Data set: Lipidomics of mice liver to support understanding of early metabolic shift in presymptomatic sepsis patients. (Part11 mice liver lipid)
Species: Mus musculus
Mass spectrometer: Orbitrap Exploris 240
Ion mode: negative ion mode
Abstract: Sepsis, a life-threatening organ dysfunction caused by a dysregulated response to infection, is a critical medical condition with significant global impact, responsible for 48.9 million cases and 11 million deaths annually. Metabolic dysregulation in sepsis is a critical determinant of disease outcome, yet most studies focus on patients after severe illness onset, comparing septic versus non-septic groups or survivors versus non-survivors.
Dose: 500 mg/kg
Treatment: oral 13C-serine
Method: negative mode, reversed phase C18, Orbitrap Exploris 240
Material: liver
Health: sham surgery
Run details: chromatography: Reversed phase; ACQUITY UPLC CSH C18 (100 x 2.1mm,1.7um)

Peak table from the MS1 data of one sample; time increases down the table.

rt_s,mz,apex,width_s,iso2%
751,1030.552,9.7e4,13,-
751,1098.540,5.8e4,14,-
751,855.659,2.9e5,13,23
751,1044.127,9.9e4,9,-
751,592.837,5.9e4,129,-
752,1046.124,1.3e5,11,66
752,1036.096,6.6e4,8,-
753,756.554,2.5e5,13,15
753,962.564,1.3e5,14,23
753,822.578,8.4e4,13,-
753,776.341,6.8e4,12,-
753,1056.155,6.2e4,9,-
754,901.597,1.2e5,16,-
754,829.644,9.0e4,15,-
755,835.616,8.6e4,14,-
755,632.817,5.7e4,58,-
756,220.814,8.7e4,70,-
760,297.869,6.9e4,131,-
762,288.936,3.4e5,178,-
762,1011.201,1.1e5,11,86
762,356.923,6.7e4,131,-
763,1079.187,8.8e4,11,-
764,1082.167,1.1e5,11,48
764,570.846,1.7e5,141,-
764,1001.172,7.2e4,12,-
764,378.858,6.5e4,126,-
766,794.570,2.5e5,13,18
766,1003.170,8.3e4,10,-
766,804.354,6.6e4,15,-
767,802.356,6.9e4,15,-
767,700.804,6.3e4,68,-
769,249.978,2.3e5,3,-
769,239.949,1.5e5,3,-
769,200.859,1.4e5,2,-
769,225.897,1.4e5,3,-
772,600.513,7.7e4,13,-
772,610.541,1.8e5,12,-
772,502.859,1.7e5,160,-
772,200.859,1.0e5,3,-
774,882.622,6.8e4,17,-
